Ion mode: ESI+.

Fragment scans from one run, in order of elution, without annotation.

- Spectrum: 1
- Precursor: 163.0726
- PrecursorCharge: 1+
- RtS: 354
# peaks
163.0728 / 100
139.9822 / 45
116.9664 / 15
140.0297 / 7
80.9454 / 6
84.9602 / 5

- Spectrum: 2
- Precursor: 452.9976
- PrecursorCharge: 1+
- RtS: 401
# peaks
117.9978 / 100
99.9875 / 93
429.9819 / 37
136.0082 / 35
141.0139 / 6
134.0126 / 5
154.0183 / 4
159.0245 / 4
97.9917 / 3
406.9671 / 3
209.0790 / 3
452.9982 / 3
447.9889 / 3
116.0025 / 2
189.1731 / 2
211.1987 / 2
366.0330 / 2
79.9270 / 2
76.9717 / 2

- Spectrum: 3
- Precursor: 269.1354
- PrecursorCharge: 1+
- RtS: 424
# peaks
177.0884 / 100
163.0726 / 99
269.1356 / 35
80.9486 / 24
207.0983 / 18
123.0416 / 11
181.0834 / 9
123.0804 / 8
137.0578 / 6
195.1000 / 4
207.1398 / 4
97.0654 / 4
220.8637 / 3

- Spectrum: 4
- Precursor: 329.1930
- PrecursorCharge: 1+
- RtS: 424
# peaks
329.1933 / 100
193.1198 / 86
223.1298 / 44
191.1040 / 44
221.1144 / 20
255.1208 / 14
137.0574 / 12
123.0418 / 12
197.0786 / 10
183.0628 / 10
181.0840 / 9
177.0896 / 9
82.9455 / 7
80.9485 / 6
253.1398 / 6
247.0643 / 5
210.7536 / 5
125.0571 / 4
180.0209 / 4

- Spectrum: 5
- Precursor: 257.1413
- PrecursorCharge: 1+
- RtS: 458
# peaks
257.1416 / 100
201.0793 / 99
200.0762 / 50
93.0287 / 4
83.0609 / 2

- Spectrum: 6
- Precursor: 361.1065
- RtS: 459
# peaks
253.0747 / 100
271.0853 / 64
297.0645 / 21
315.0751 / 21
227.0955 / 7
235.0634 / 7
276.0908 / 6
199.0646 / 4
209.0855 / 3
320.0807 / 3
294.1013 / 3

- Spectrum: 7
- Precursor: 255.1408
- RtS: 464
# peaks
199.0832 / 100
198.0807 / 53
91.0329 / 4
83.0608 / 2

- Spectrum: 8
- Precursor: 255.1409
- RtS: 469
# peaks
199.0837 / 100
198.0809 / 52
91.0330 / 4
83.0610 / 2

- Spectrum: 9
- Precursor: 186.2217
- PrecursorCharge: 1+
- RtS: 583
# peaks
186.2217 / 100
116.1073 / 13
84.9605 / 1

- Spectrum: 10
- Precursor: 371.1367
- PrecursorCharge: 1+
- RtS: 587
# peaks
371.1368 / 100
89.0602 / 15
268.2639 / 14
220.0366 / 11
195.0632 / 9
133.0862 / 9
119.0862 / 5
201.1045 / 5
97.0653 / 5
83.0857 / 5
302.9125 / 4

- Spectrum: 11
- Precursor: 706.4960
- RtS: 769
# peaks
495.2661 / 100
607.3914 / 56
439.2034 / 55
551.3286 / 53
663.4540 / 42
383.1410 / 28
184.0735 / 14
327.0782 / 9
537.4875 / 3
123.1170 / 2
